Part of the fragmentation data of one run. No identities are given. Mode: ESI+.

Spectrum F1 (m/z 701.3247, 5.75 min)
**Abundant, > 30 %** 184.0732
**Less abundant, 10–30 %** 683.5803
**Low abundance, ≤ 10 %** 264.2623

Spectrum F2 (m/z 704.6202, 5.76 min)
**Abundant, > 30 %** 184.0727 185.0751
**Less abundant, 10–30 %** 124.9999 686.5687
**Low abundance, ≤ 10 %** 86.0975 166.0629 184.8554 184.9619 702.3335

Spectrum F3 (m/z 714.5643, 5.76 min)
**Abundant, > 30 %** 184.0727 666.4809 703.5750
**Less abundant, 10–30 %** 542.4926 573.4844 704.5791
**Low abundance, ≤ 10 %** 543.5018 667.4877

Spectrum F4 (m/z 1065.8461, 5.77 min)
**Abundant, > 30 %** 703.5742 725.5516
**Less abundant, 10–30 %** 184.0733 666.4910 704.5792 726.5615 1065.8490
**Low abundance, ≤ 10 %** 542.4865

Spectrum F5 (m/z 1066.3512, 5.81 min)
**Abundant, > 30 %** 703.5767 704.5786 725.5582 726.5638 1066.3508
**Less abundant, 10–30 %** 184.0729 666.4868
**Low abundance, ≤ 10 %** 542.4922 543.4965 667.4899 705.5793 727.5630

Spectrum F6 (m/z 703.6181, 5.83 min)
**Abundant, > 30 %** 184.0728
**Less abundant, 10–30 %** 124.9999 685.5657 701.3329
**Low abundance, ≤ 10 %** 86.0975 104.1075 166.0630 184.8567 184.9620 185.0662 185.1680 264.2685 502.4975 626.4899

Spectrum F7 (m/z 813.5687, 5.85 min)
**Abundant, > 30 %** 628.5395
**Less abundant, 10–30 %** 627.5339
**Low abundance, ≤ 10 %** 672.5045

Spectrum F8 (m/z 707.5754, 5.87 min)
**Abundant, > 30 %** 184.0719 185.0747
**Low abundance, ≤ 10 %** 86.0976 124.9991 705.2803

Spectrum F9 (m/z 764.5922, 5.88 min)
**Abundant, > 30 %** 579.5247
**Less abundant, 10–30 %** 577.5173 578.5225 623.5018 706.5372
**Low abundance, ≤ 10 %** 184.0726

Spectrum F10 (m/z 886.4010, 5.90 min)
**Abundant, > 30 %** 869.3711
**Less abundant, 10–30 %** 751.2938 870.3710
**Low abundance, ≤ 10 %** 341.1297 395.2368 459.2080 555.1695 633.2150 673.2473 791.3267 871.3102 886.3983

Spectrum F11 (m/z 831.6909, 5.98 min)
**Abundant, > 30 %** 184.0715
**Less abundant, 10–30 %** 646.5933 648.5034 732.5428 748.5969 771.4937 772.4898
**Low abundance, ≤ 10 %** 185.0725 625.5266 646.6339 648.4697 732.5685 733.5639 773.6238

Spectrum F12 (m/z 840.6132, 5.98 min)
**Abundant, > 30 %** 840.6079
**Less abundant, 10–30 %** 184.0726 655.5555 782.5647
**Low abundance, ≤ 10 %** 651.5338 652.5287 653.5385 653.5659 654.5188 654.5483 696.4439 699.5165 755.5434 837.9310

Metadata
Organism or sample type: Mus musculus
Study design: Macrophages from wild type and RAGE knockout mice were left untreated or exposed to BSA control, palmitate plus oleate, or conditioned media from adipocytes treated with BSA or palmitate plus oleate. The study examines how fatty acids and genotype affect macrophage lipid levels, with 4 replicates per group.
Treatment: palmitate + oleate
Genotype: wild type
Material: macrophages
Method: QTOF positive mode
Dataset: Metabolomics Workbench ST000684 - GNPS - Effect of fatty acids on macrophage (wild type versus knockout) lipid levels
